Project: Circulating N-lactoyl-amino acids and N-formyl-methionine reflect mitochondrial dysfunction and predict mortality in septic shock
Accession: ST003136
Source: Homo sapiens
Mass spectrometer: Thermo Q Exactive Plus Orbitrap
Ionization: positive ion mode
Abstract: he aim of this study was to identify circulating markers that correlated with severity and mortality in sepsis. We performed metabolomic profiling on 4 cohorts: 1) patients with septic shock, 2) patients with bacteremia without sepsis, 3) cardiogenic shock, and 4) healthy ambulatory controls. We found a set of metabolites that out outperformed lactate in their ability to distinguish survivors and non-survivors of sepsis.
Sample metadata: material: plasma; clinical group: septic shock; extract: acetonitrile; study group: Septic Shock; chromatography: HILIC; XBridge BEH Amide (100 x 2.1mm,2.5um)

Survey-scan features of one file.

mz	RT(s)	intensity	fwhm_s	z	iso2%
643.323	105	9.3e4	8	-	-
128.107	105	6.1e4	7	-	-
454.292	107	1.4e5	6	-	-
520.208	107	8.7e4	14	-	-
874.785	107	8.0e4	25	-	-
287.139	107	6.8e4	31	-	-
100.085	108	4.7e5	11	-	-
178.099	108	3.0e5	12	-	-
100.143	108	1.8e5	5	-	-
218.092	108	1.3e5	13	-	-
732.607	108	7.9e4	14	-	-
146.060	109	8.5e5	11	1	-
401.345	109	3.1e5	6	-	-
466.278	109	3.1e5	8	-	-
230.084	109	3.1e5	14	-	-
430.285	109	1.5e5	7	-	-
588.290	109	1.1e5	24	-	-
362.186	109	8.1e4	11	-	-
528.352	109	7.7e4	16	-	-
187.144	109	7.3e4	7	-	-
138.068	109	6.1e4	19	-	-
522.286	110	9.5e5	22	-	-
141.102	110	9.4e5	11	1	-
398.326	110	7.4e5	7	1	-
482.347	110	5.5e5	17	1	-
999.601	110	4.8e5	7	-	-
466.292	110	3.2e5	10	-	-
98.060	110	2.4e5	10	-	-
545.362	110	2.2e5	19	-	-
144.102	110	2.1e5	14	-	-
484.300	110	1.9e5	7	-	-
200.141	110	1.2e5	7	-	-
115.087	110	1.2e5	7	-	-
412.305	110	1.2e5	5	-	-
432.310	110	9.9e4	7	-	-
539.263	110	9.4e4	19	-	-
486.332	110	9.3e4	10	-	-
741.276	110	8.9e4	16	-	-
563.199	110	8.2e4	10	-	-
759.633	110	7.0e4	12	-	-
172.097	110	6.5e4	39	-	-
303.153	110	4.9e4	8	-	-
192.159	111	6.8e5	11	1	-
372.311	111	4.0e5	7	-	-
407.221	111	3.5e5	17	1	-
339.201	111	3.0e5	17	-	-
122.058	111	2.9e5	12	-	-
82.065	111	2.9e5	10	-	-
784.419	111	1.9e5	6	-	-
100.625	111	1.8e5	8	-	-
99.531	111	1.6e5	6	-	-
115.050	111	1.2e5	12	-	-
397.160	111	1.2e5	20	-	-
430.303	111	1.1e5	8	-	-
81.053	111	1.0e5	5	-	-
90.091	111	1.0e5	41	-	-
392.279	111	9.7e4	10	-	-
257.043	111	9.4e4	12	-	-
412.284	111	8.0e4	16	-	-
384.259	111	7.2e4	8	-	-
370.295	113	8.2e5	10	-	-
349.139	113	5.9e5	31	-	-
361.183	113	5.4e5	12	-	-
86.060	113	4.9e5	12	-	-
330.246	113	3.0e5	19	-	-
227.059	113	2.3e5	13	-	-
149.071	113	2.2e5	12	-	-
768.053	113	8.3e4	7	-	-
415.322	113	7.2e4	32	-	-
124.076	113	7.1e4	25	-	-
639.292	113	6.4e4	12	-	-
126.012	114	1.0e6	14	-	-
129.066	114	9.4e5	11	-	-
246.068	114	5.2e5	12	-	-
346.156	114	3.3e5	13	1	-
87.055	115	5.0e5	11	-	-
400.197	115	1.8e5	23	-	-
198.033	115	1.6e5	10	-	-
328.231	115	9.2e4	7	-	-
606.240	115	9.1e4	24	-	-
876.799	115	7.4e4	31	-	-
547.218	115	7.1e4	16	-	-
721.592	115	5.9e4	18	-	-
848.769	115	5.8e4	17	-	-
139.988	115	5.7e4	8	-	-
526.377	115	5.7e4	28	-	-
239.149	116	5.2e5	13	-	-
267.052	116	3.7e5	11	-	-
303.123	116	2.6e5	11	-	-
133.101	116	2.4e5	16	-	-
256.175	116	2.4e5	12	-	-
538.260	116	2.3e5	20	-	-
564.359	116	1.9e5	22	-	-
178.090	116	1.3e5	13	-	-
85.040	116	1.3e5	5	-	-
350.143	116	1.1e5	30	-	-
298.097	116	1.1e5	18	-	-
331.129	116	8.3e4	18	-	-
215.110	116	8.2e4	11	-	-
196.145	116	7.0e4	33	-	-
70.029	116	6.7e4	13	-	-
382.280	116	6.6e4	19	-	-
161.018	116	6.5e4	8	-	-
164.093	116	6.1e4	11	-	-
283.026	116	5.7e4	6	-	-
597.234	116	4.7e4	8	-	-
176.090	116	4.4e4	11	-	-
195.123	117	9.3e5	12	-	-
207.059	117	7.6e5	16	1	6
522.223	117	2.5e5	22	-	-
476.306	117	2.1e5	19	1	-
125.071	117	1.5e5	35	-	-
283.175	117	1.4e5	13	-	-
240.180	117	9.8e4	11	-	-
213.098	117	8.2e4	17	-	-
125.004	117	8.1e4	10	-	-
75.100	117	6.8e4	21	-	-
225.069	119	8.0e4	11	-	-
560.242	119	6.0e4	18	-	-
175.087	120	4.1e5	12	-	-
432.280	120	1.9e5	18	-	-
608.385	120	1.9e5	22	-	-
544.268	120	1.2e5	22	1	-
111.092	120	6.2e4	13	-	-
158.060	120	5.2e4	11	-	-
128.107	120	5.0e4	36	-	-
742.279	120	4.5e4	11	-	-
653.414	120	4.5e4	16	-	-
121.101	120	4.4e4	15	-	-
302.215	121	8.2e5	29	-	-
524.372	121	7.5e5	31	-	-
300.201	121	2.9e5	13	-	-
523.289	121	2.7e5	20	-	-
388.254	121	2.3e5	16	-	-
344.228	121	2.2e5	15	-	-
125.107	121	1.0e5	13	-	-
304.230	121	8.8e4	13	-	-
142.086	121	8.4e4	20	-	-
133.086	121	6.8e4	21	-	-
285.188	121	5.3e4	24	-	-
375.166	121	5.1e4	5	-	-
143.082	122	4.2e5	12	-	-
589.302	122	4.0e5	12	-	-
151.097	122	3.9e5	12	-	-
165.066	122	2.9e5	12	-	-
126.091	122	2.8e5	13	-	-
96.044	122	2.0e5	12	-	-
251.175	122	1.4e5	18	-	-
168.123	122	1.1e5	10	-	-
523.227	122	9.7e4	12	-	-
196.126	122	8.1e4	10	-	-
207.110	122	7.5e4	11	-	-
357.738	122	7.0e4	19	-	-
255.113	122	6.7e4	23	-	-
89.060	122	6.5e4	15	-	-
277.201	122	6.0e4	13	-	-
143.118	122	5.3e4	12	-	-
461.191	122	5.2e4	15	-	-
296.135	122	4.8e4	11	-	-
230.186	122	4.6e4	11	-	-
245.194	122	4.3e4	10	-	-
76.076	122	4.3e4	10	-	-
243.182	123	1.1e5	13	-	-
173.078	123	6.5e4	7	-	-
79.021	125	8.1e4	9	-	-
904.590	126	7.3e4	11	-	-
163.087	127	3.5e5	13	-	-
303.170	127	2.4e5	13	1	-
226.180	127	2.2e5	19	-	-
357.236	127	1.4e5	23	-	-
590.305	127	1.4e5	17	-	-
180.102	127	7.9e4	12	-	-
424.123	127	6.1e4	7	-	-
342.169	127	6.0e4	21	-	-
137.063	127	4.4e4	7	-	-
428.069	128	6.5e5	21	1	9
261.065	128	4.5e5	28	1	-
244.191	128	2.5e5	21	-	-
478.197	128	1.8e5	34	1	-
173.129	128	1.3e5	15	-	-
652.411	128	1.3e5	22	-	-
423.777	128	8.6e4	18	-	-
426.306	128	8.1e4	23	-	-
384.079	128	7.6e4	18	-	-
426.121	128	7.1e4	9	-	-
520.207	128	5.4e4	43	-	-
575.357	128	5.3e4	13	-	-
250.094	128	5.1e4	10	-	-
357.279	128	5.1e4	18	-	-
127.050	128	4.8e4	19	-	-
213.116	128	4.5e4	21	-	-
359.222	130	1.1e6	26	1	-
658.287	130	8.0e5	22	1	-
200.997	130	1.9e5	63	-	-
75.055	130	1.6e5	28	-	-
163.075	130	8.5e4	22	-	-
101.060	130	7.4e4	16	-	-
155.070	130	7.2e4	21	-	-
156.077	130	6.3e4	13	-	-
740.464	130	5.5e4	24	-	-
